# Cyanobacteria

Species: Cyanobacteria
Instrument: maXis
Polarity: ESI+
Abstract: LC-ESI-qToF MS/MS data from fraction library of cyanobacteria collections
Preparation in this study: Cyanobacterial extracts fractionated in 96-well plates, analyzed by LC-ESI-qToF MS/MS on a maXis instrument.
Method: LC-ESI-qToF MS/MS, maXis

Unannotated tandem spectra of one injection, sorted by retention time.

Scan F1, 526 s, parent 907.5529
strong (>30%): 907.5570
medium (5-30%): 129.9870 133.0806 147.0852 151.1096 158.9652 226.9520 268.0441 304.9991 346.1852 430.9049 522.6066 606.2820 634.8715 674.4471 791.4359 837.7962 840.4910 859.9821 902.6295 903.5930 904.5736

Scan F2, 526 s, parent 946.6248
strong (>30%): 105.0693 133.0645 133.0822 253.1664 256.9584 265.9660 313.7119 335.2356 566.9000 741.8943 894.1260 946.6271
medium (5-30%): 239.1490 250.1354 268.9638 323.2370 333.9126 349.2433 809.8568 819.4515 861.0096 944.9733

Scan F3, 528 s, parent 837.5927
strong (>30%): 837.5923
medium (5-30%): 226.9521 301.0081 325.1980 498.8963 566.9064 583.2484 636.1529 834.6193
weak (<5%): 133.0875 158.9675 228.9505 233.1313 293.1593 301.2222 320.2390 428.9365 499.2816 574.1068 631.7931 808.4812 817.5555

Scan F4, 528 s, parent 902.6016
strong (>30%): 902.6009
medium (5-30%): 133.0829 158.9754 184.0784 200.9469 213.1630 221.1407 226.9471 235.1963 265.9628 303.2359 310.2037 323.2509 324.2569 391.1942 471.3264 593.8207 721.0043 837.5732 838.5900 857.2820 885.5488

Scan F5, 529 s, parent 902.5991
strong (>30%): 226.9523 902.5959
medium (5-30%): 117.0730 133.0855 144.0978 177.1137 235.1169 237.1446 266.1641 323.2391 412.8413 418.9336 499.9000 504.1498 629.8935 647.0067 731.3986 736.5102 831.5632 837.5775 876.4849 899.5832

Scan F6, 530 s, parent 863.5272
strong (>30%): 863.5262
medium (5-30%): 199.0947 251.1216 285.2360 378.8344 467.1725 494.5521 579.2256 586.2884 658.2484 689.4469 725.8167 763.4167 765.4169 793.5876 794.5620 794.6925 827.6306 859.5383 860.5583 860.6214 861.5618

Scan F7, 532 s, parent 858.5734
strong (>30%): 793.5668 858.5779
medium (5-30%): 133.1359 208.0796 220.9332 253.1622 287.1487 288.9289 295.1907 323.2403 323.2774 336.2446 356.9026 382.8314 400.2612 441.3044 489.4096 525.0306 700.2814 794.5668 795.5719 856.4885

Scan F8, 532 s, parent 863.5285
strong (>30%): 863.5310
weak (<5%): 121.0653 153.0716 169.1067 171.0612 184.0704 226.9535 256.9716 257.1376 337.1615 359.1964 365.0593 429.1475 547.4287 562.3939 751.3801 793.5691 794.5633 834.3505 859.5659 860.5660 860.7134

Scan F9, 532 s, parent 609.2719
strong (>30%): 550.2587 609.2703
medium (5-30%): 422.2487 435.2184 449.2281 450.2421 451.2440 463.2106 464.2213 477.2255 478.2319 521.2230 521.2563 522.2089 535.2476 536.2405 537.2418 551.2614 552.2703 565.2672
weak (<5%): 137.1362 533.2505

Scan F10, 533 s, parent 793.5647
strong (>30%): 793.5639
medium (5-30%): 180.0797 187.0853 197.9761 226.9496 249.1201 257.2511 262.1050 266.9671 355.9560 365.2000 371.2113 406.2245 418.7754 452.3270 455.3544 472.3368 473.8996 514.3746 556.3779 609.2319 770.8228

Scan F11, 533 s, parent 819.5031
strong (>30%): 817.5176 819.4984
medium (5-30%): 173.0715 183.1029 214.1142 226.9544 288.9265 343.1927 353.2612 354.2679 362.2053 407.2279 429.7826 456.2722 560.4351 591.4822 592.5043 639.5368 749.5500 750.5336 815.5155 816.5203

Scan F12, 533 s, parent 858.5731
strong (>30%): 226.9516 858.5708
medium (5-30%): 131.0703 133.0854 184.0758 185.0708 195.1189 208.0969 227.1325 239.1414 271.1753 288.9257 301.1602 303.2122 323.2310 383.8565 449.3182 471.3122 569.3630 599.2515 638.1534 658.8215

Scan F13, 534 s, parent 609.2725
strong (>30%): 609.2715
medium (5-30%): 435.2232 477.2259 550.2578 551.2617
weak (<5%): 169.0988 327.2366 407.2196 423.1732 436.2109 463.2126 464.2129 478.1114 478.2355 498.2864 505.2679 521.2102 523.2808 535.2393 536.2445 552.2651 605.8956

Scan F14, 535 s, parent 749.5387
strong (>30%): 749.5359
medium (5-30%): 129.9901 159.1230 200.1691 254.8763 262.1531 307.2593 351.2848 362.9401 430.4137 432.3442 457.2373 460.4220 624.3365 683.4454 709.3750 731.5336 739.4411 745.5881 747.4075
weak (<5%): 254.2539 353.0851

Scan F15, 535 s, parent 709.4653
strong (>30%): 709.4640
medium (5-30%): 705.5227 706.5101 707.5225
weak (<5%): 136.0776 171.1157 264.9350 265.1294 297.2905 375.2675 418.0747 434.1711 439.3246 453.2371 461.7340 496.5772 518.6017 622.4929 623.5709 644.9382 707.4482 707.5842

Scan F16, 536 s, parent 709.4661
strong (>30%): 709.4662
medium (5-30%): 705.5070 706.5155
weak (<5%): 236.1497 261.1422 301.1810 331.2958 439.3092 440.3390 463.2536 504.7090 505.8901 535.3877 661.9358 667.4103 667.4725 668.4160 669.4263 699.9127 702.6323 704.3737 707.5167

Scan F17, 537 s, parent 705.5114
strong (>30%): 705.5068
medium (5-30%): 105.0756 158.9630 239.2366 251.0083 296.8617 362.9279 397.3199 430.9166 498.9159 667.4313 668.4273 670.9582 702.4052
weak (<5%): 207.0186 214.0096 226.9489 323.1986 353.8634 570.8072 624.5405 635.1247

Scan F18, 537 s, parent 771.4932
strong (>30%): 226.9508 705.5151 753.5148 771.4852
medium (5-30%): 133.0853 144.0979 184.1080 195.0798 199.0949 259.1295 293.2209 362.9440 404.2729 430.8433 454.3056 498.9025 525.3315 684.7938 685.3407 706.5121 727.3785 755.4932

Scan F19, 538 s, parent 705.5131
strong (>30%): 705.5116
medium (5-30%): 226.9506 362.9325 430.9209 667.4164
weak (<5%): 90.9851 177.1111 199.1342 302.2180 307.1546 337.0807 365.0589 452.2588 461.2935 508.7186 544.4611 579.8488 662.6271 684.5592 702.5013 702.5449 703.1176

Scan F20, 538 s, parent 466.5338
strong (>30%): 466.5353
medium (5-30%): 242.2846 271.3127 335.2853 351.7101 379.1367 383.4194 445.8312 447.3651 463.2728 463.7820 464.2678 464.3009 464.7968
weak (<5%): 173.0817 201.0401 265.9630 301.1878 384.2032

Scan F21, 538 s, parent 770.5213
strong (>30%): 133.0853 222.0972 226.9523 323.2321 324.2411 379.2491 634.8649 705.5001 768.5480 770.5187
medium (5-30%): 223.1158 224.1665 232.1358 248.2191 288.9208 337.2562 498.9061 500.9019 556.1661 627.3339 656.8962 739.1921

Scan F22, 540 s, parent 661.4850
strong (>30%): 661.4887
medium (5-30%): 131.0884 148.1250 158.9649 207.0214 214.1376 226.9463 256.9617 293.2139 301.0738 317.2507 320.9019 393.2164 442.1826 468.9080 481.2365 486.9116 595.1554 625.7545 633.3350 657.5595 658.3604

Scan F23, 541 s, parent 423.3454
strong (>30%): 423.3444
medium (5-30%): 59.0050 130.0738 196.1204 216.9248 220.9327 258.1335 288.9237 313.8667 337.1715 353.0956 354.2672 391.3236 394.3379 421.2338 421.3686

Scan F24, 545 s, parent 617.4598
strong (>30%): 617.4594
medium (5-30%): 133.0739 189.0614 204.1025 213.1110 269.9607 279.8969 297.1809 297.2221 345.2383 441.3381 443.3347 455.3373 533.3637 537.8040 552.8204 600.8603 614.3451 615.2300 615.3468 615.3979
weak (<5%): 614.4937

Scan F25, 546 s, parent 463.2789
strong (>30%): 90.9795 168.0627 242.2818 244.9689 263.0951 265.9275 270.3075 327.1611 338.6579 379.2108 393.2123 396.8166 397.2290 433.2307 448.3989 460.8495 461.3151 461.4223

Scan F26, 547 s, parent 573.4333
strong (>30%): 573.4296
medium (5-30%): 130.0807 206.1345 331.1868 437.2409 445.2385 520.1479 571.2945 571.3902
weak (<5%): 133.0852 205.0814 281.2198 303.9051 314.2797 319.1890 363.1635 494.5697 505.1869 538.3200 552.5059 553.4044 558.8819

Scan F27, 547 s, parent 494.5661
strong (>30%): 494.5685
medium (5-30%): 90.9793 183.0992 225.1477 243.9384 261.0262 271.0896 288.9212 292.9547 317.2150 353.0735 370.2104 427.2315 429.9262 445.3687 456.2161 463.2769 473.2577 482.7917 492.2963 492.5390 492.8670

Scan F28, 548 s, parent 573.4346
strong (>30%): 573.4329
medium (5-30%): 145.0621 221.1281 283.1890 301.0044 391.2254 403.9202 413.3183 422.2599 429.1835 482.7828 484.3452 507.1525 522.5745 556.3937 571.3248 571.4164
weak (<5%): 105.0713 288.9252 373.2455 465.1611 570.4593

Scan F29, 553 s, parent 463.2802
strong (>30%): 107.9655 108.0421 141.1220 246.9693 288.9285 331.1723 336.2040 363.2507 380.0321 385.2608 392.9123 393.2043 394.2184 421.2586 448.3306 460.2549 461.3278

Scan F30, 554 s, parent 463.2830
strong (>30%): 132.9887 143.0245 207.1414 228.9141 259.0393 267.1551 293.1692 315.3707 341.1853 373.7147 385.2410 393.2096 407.0622 430.9087 447.2772 448.3472 460.8014 461.1689

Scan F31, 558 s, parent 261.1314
strong (>30%): 261.1288
medium (5-30%): 173.0527 220.9978 226.1503 258.2750 259.1162 259.2957

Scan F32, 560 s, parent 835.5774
strong (>30%): 835.5778
medium (5-30%): 95.0873 160.9812 182.0344 184.0824 185.1356 193.1635 226.9520 265.9563 329.0353 361.0050 371.0765 433.4372 447.8885 567.9241 583.2471 665.3193 703.8775 724.7609 765.2672 832.4891 833.5156

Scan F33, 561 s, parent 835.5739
strong (>30%): 835.5773
medium (5-30%): 158.9622 184.0701 226.9507 289.0470 324.1042 362.9265 430.9101 432.8572 467.5382 468.7957 501.3606 560.8685 566.8929 573.4489 691.5179 702.8785 741.3569 746.4551 758.0605 790.4285 814.7921

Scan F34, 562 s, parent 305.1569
strong (>30%): 305.1565
medium (5-30%): 124.9698 149.0198 223.0023 263.8889 303.0986 303.1262
weak (<5%): 158.9620

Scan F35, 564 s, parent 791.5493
strong (>30%): 791.5480
medium (5-30%): 184.0682 227.9483 269.1591 287.1580 288.9314 301.9785 318.0019 362.9323 399.2810 430.9030 458.3518 539.2948 545.4772 547.1007 592.8275 620.6354 647.2990 654.9779 727.4587 766.9732 789.5234

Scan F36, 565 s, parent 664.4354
strong (>30%): 664.4344
medium (5-30%): 158.9672 184.0565 226.9476 227.0330 242.9229 249.0033 256.9583 265.9691 315.1517 327.9457 358.7619 390.8555 424.8118 430.9088 437.3572 488.9026 597.4019 634.3917 660.8445 661.9681 662.4060

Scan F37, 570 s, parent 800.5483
strong (>30%): 624.5155 800.5430
medium (5-30%): 158.9660 226.8767 226.9527 230.0444 235.0401 315.1370 320.8689 336.9665 414.2610 418.3869 426.2316 536.1968 623.3306 623.8823 625.1008 625.5220 627.5515 666.5356 754.7361 799.0074

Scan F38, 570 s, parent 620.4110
strong (>30%): 620.4069
medium (5-30%): 144.0759 188.1041 254.1516 261.1157 289.1682 292.2358 399.2570 448.3044 451.2126 479.2855 481.2876 525.2888 533.2744 547.3939 577.8790 581.3866 603.4073 609.9420 610.4140 617.4468 617.9294

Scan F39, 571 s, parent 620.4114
strong (>30%): 620.4094
medium (5-30%): 133.0850 176.0924 209.0419 245.1364 265.9590 280.8929 283.2625 397.9976 437.2402 450.1566 463.2524 479.3424 533.3206 551.3440 579.3827 609.4246 615.9194 617.4117 617.8967 617.9387 618.4355

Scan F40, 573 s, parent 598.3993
strong (>30%): 595.3808 598.3998
medium (5-30%): 133.0831 158.9676 178.1246 205.1274 218.9321 243.1717 285.2479 336.2558 341.1788 397.0783 399.2418 409.7621 432.9200 439.2833 507.2926 518.2527 553.8270 559.3865 595.9259 596.3837

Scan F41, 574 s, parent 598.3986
strong (>30%): 595.3848 598.3988
medium (5-30%): 188.0993 226.9455 249.1357 285.2498 300.1250 326.9054 349.1916 358.2990 434.2419 439.3457 456.3232 461.2724 476.4243 532.3802 587.8949 595.4389 595.9418 596.1662 596.4033 596.5969

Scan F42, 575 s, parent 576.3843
strong (>30%): 576.3856
medium (5-30%): 164.8373 166.0918 210.1141 226.1164 226.9522 232.1394 281.1966 298.1763 306.8964 336.7554 380.2768 406.8016 437.3242 444.8635 509.3335 565.3936 565.8981 573.8246 573.9039 574.3262 574.4095

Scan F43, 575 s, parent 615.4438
strong (>30%): 615.4418
medium (5-30%): 133.0714 135.0047 158.9598 177.1110 247.2009 250.1259 263.1625 271.2044 311.2948 359.8713 398.8922 408.9199 476.8974 497.2646 529.3668 560.9448 569.9321 577.8851 609.4520 612.9750 613.3435

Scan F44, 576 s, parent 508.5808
strong (>30%): 508.5813
medium (5-30%): 130.1602 135.1180 177.1084 226.9522 235.9814 253.2170 381.1855 406.1756 441.2914 466.5360 475.3210 477.2887 505.2497 506.3917
weak (<5%): 421.2220 463.0454 505.3461

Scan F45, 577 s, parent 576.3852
strong (>30%): 576.3828
medium (5-30%): 158.9672 207.1415 226.9470 310.1859 318.2082 341.3435 377.2204 566.3899 566.9233 573.4443 573.9081 574.3417 574.4053 574.5412
weak (<5%): 177.1162 275.2078 307.0497 529.9436 565.8759 573.3403 573.8537

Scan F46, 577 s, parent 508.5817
strong (>30%): 508.5789
medium (5-30%): 111.1234 155.0643 186.0817 200.1322 217.0920 256.2983 262.0110 262.9009 306.8962 311.1752 353.1631 355.0545 355.8087 364.3173 372.1658 416.1515 419.0881 437.2366 470.2358 475.9240 506.4401

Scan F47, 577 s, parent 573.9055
strong (>30%): 155.0915 166.1276 289.1653 346.7925 418.2574 436.1261 478.7940 565.3857 571.3187 571.4177 573.9034
medium (5-30%): 239.2363 280.1894 300.9678 341.3273 380.2804 407.1989 436.9411 514.3763 544.3304 554.2098 572.3148

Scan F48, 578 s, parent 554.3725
strong (>30%): 554.3707
medium (5-30%): 133.0857 144.0758 254.2911 257.0725 273.1013 276.1655 276.9234 295.2237 359.2739 417.7436 438.2349 482.8123 506.7748 506.9765 542.3992 543.3824 543.8809 544.9051 551.3533 551.8948 552.3566

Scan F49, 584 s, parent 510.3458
strong (>30%): 508.5799 510.3458
medium (5-30%): 373.2073 499.3545 507.3117 507.8081 508.3366
weak (<5%): 188.1057 253.2934 254.1393 276.1479 298.1659 306.8867 315.1482 373.7140 376.8611 382.2119 466.0416 499.8550 507.8599 508.2959 508.3699

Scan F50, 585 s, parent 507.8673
strong (>30%): 152.1508 188.1009 210.1149 232.1363 243.1491 254.1294 300.9556 306.8976 336.7583 364.2087 373.2085 392.1939 433.0799 435.1700 439.1524 499.3494 499.8568 500.3423 504.2980 505.3187 505.7901 507.8631

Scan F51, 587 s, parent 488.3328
strong (>30%): 488.3318
medium (5-30%): 177.1158 221.1395 255.1392 351.1995 384.1863 389.7183 481.2524 485.7922 485.8549 486.2936
weak (<5%): 111.1211 184.8886 243.1861 265.9600 269.1786 292.2425 330.1870 421.2413 437.2273 477.3874 484.2829

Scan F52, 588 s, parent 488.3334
strong (>30%): 488.3317
medium (5-30%): 351.1958
weak (<5%): 133.0839 170.0885 188.1055 207.1098 232.1259 254.1477 292.7296 336.2672 341.3469 347.1704 351.7021 450.8115 477.3409 478.3448 481.2618 485.2883 485.7890 485.8464 486.2914 486.3533

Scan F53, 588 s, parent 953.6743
strong (>30%): 953.6745
medium (5-30%): 133.0827 158.9646 200.0701 226.9512 270.9795 367.8967 408.0906 413.2937 498.9163 515.2430 581.4303 635.7354 646.4085 951.6853
weak (<5%): 273.1281 337.8515 542.9054 672.7623 814.8477 946.4429 950.7370

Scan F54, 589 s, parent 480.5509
strong (>30%): 480.5480
medium (5-30%): 163.0786 208.2428 228.2731 239.2330 256.2934 276.8742 347.1852 376.2080 393.2157 397.1445 413.2682 413.3140 427.2969 443.2748 446.2886 477.2637 478.2930 478.7763
weak (<5%): 345.1227 420.2539 441.2928

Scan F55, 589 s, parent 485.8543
strong (>30%): 144.0761 149.0221 188.0999 254.1497 298.1759 319.1389 336.7557 351.2059 351.7003 377.2317 393.2354 429.2286 443.3628 447.0710 455.8203 477.3385 478.3584 481.2644 482.2592 482.5403 483.2666 483.3714

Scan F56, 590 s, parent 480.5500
strong (>30%): 480.5499
medium (5-30%): 169.0336 241.1083 309.1909 319.9179 329.1683 330.7337 333.2177 416.8050 420.2375 437.3776 441.2948 450.3804 470.3734

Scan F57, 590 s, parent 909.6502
strong (>30%): 909.6470
medium (5-30%): 158.9707 215.1607 226.9506 265.9655 362.9234 419.2344 430.9132 439.1150 839.4940 905.3241 906.5701 906.6972
weak (<5%): 217.9195 336.1999 368.8707 453.8421 587.3963 634.8846 770.7815 772.8328 840.4880

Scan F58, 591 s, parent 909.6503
strong (>30%): 909.6459
medium (5-30%): 906.6989
weak (<5%): 165.0104 226.9481 296.9390 306.9090 362.9221 430.9166 457.1031 469.3022 498.5988 522.5919 523.5950 566.8948 610.4815 634.8871 641.0740 702.8501 702.9188 838.5819 839.4881 907.4781

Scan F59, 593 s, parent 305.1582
strong (>30%): 305.1563
medium (5-30%): 91.0531 191.2424 250.1628 284.8284 303.1042
weak (<5%): 205.0750 214.8568 238.9065 268.9302 299.8817 303.1407 303.3000

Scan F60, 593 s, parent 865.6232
strong (>30%): 865.6191
medium (5-30%): 320.8633 362.9255 834.1219 863.5373
weak (<5%): 112.0777 158.9617 243.9345 253.8753 255.9695 300.9655 349.9491 389.8516 407.2338 430.9034 480.5442 538.1936 583.3262 691.4998 709.5044 862.6719 863.4847

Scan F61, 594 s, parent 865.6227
strong (>30%): 865.6182
weak (<5%): 169.1189 177.1158 184.0695 199.1363 224.9740 226.9552 256.9609 320.8712 337.1381 390.8586 427.8642 430.9134 445.3046 605.8785 691.7462 844.7269 861.4371 861.6674 862.6240 862.6770 864.0410

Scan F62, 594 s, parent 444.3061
strong (>30%): 444.3052
medium (5-30%): 127.1507 232.1259 242.9255 262.9164 275.1114 296.9018 303.0791 307.1745 333.2246 432.7442 441.2666 441.7513 442.2788
weak (<5%): 306.8876 370.2133 441.7836

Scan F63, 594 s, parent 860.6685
strong (>30%): 226.9521 860.6683
medium (5-30%): 90.9848 133.0940 170.1064 184.0777 242.9193 255.1297 280.8955 376.8679 397.2074 405.0121 416.9752 429.2898 464.1047 469.2953 501.3012 512.2513 653.4858 773.4462 777.4423 793.5741
